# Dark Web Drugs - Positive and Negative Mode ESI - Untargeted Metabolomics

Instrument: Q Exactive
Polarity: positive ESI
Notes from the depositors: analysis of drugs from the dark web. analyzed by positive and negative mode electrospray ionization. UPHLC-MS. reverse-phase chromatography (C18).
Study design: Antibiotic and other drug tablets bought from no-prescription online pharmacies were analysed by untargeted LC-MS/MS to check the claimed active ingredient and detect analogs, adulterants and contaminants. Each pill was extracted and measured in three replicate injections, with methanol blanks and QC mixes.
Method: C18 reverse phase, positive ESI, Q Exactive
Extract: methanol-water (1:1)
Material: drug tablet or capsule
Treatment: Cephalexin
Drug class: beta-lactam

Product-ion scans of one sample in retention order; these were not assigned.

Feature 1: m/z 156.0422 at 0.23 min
strong (>30%): 156.0420
medium (5-30%): 72.9372 74.0966 113.9635 114.9659 115.9637 130.0628 131.9742
weak (<5%): 73.9378 102.9487 114.9479 132.9588 132.9765 141.9583

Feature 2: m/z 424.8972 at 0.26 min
strong (>30%): 90.9766 220.9345 288.9218
medium (5-30%): 220.9141

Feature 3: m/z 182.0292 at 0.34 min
strong (>30%): 159.0131
medium (5-30%): 80.9451 116.9661 130.9818 144.9976 156.9974

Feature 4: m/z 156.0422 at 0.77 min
strong (>30%): 156.0420
medium (5-30%): 72.9374 74.0968 113.9634 114.9655 130.0625
weak (<5%): 73.9378 122.9918 131.9739 132.9585

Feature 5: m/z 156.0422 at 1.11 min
strong (>30%): 156.0420
medium (5-30%): 72.9373 74.0968 113.9641 130.0625
weak (<5%): 90.9471 114.9648 131.9741 132.9767

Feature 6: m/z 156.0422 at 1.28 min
strong (>30%): 156.0421
medium (5-30%): 72.9376 74.0966 113.9635 130.0630 132.9755
weak (<5%): 73.9382 90.9477 102.9490 114.9656 131.9740 149.8055

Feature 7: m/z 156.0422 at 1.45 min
strong (>30%): 156.0421
medium (5-30%): 72.9373 74.0968 113.9637 130.0626
weak (<5%): 63.9913 66.9722 96.9384 114.9650 116.0862 131.9735

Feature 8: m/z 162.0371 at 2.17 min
strong (>30%): 84.9598 162.0373
medium (5-30%): 91.9043 100.0943 102.9702 106.0648 107.0683 115.9703 134.0792 138.9860 143.9972
weak (<5%): 57.9169

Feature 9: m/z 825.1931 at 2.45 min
strong (>30%): 424.0917
medium (5-30%): 66.9484 120.8576 195.0498 202.9993 645.6907

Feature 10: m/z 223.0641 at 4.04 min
strong (>30%): 223.0635
medium (5-30%): 60.9907 84.9596 121.8723 176.9813 199.9963 207.0326

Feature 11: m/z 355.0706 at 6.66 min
strong (>30%): 73.0470 91.0574 93.0370 95.0161 285.0089 355.0701
medium (5-30%): 61.0109 62.9900 71.0856 75.0265 77.0056 79.0213 81.0006 117.0731 131.0887 135.0835 164.2115 179.9948 218.8688 268.9777 303.0232 308.8991 313.2919 331.3031

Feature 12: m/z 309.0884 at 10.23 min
strong (>30%): 90.9767 268.0617
medium (5-30%): 121.9664 220.8848 227.0352 227.1294 228.0190 229.0143 309.0885
weak (<5%): 204.0207 262.8838

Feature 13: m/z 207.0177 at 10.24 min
strong (>30%): 115.9641 133.9746
medium (5-30%): 116.9719 165.9910 184.0016
weak (<5%): 156.9907

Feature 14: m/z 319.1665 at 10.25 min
strong (>30%): 244.8599 254.8445 272.8553 319.1667
medium (5-30%): 113.9638 198.8550 216.8643 226.8494 273.8565 295.8704
weak (<5%): 141.9589 272.9030
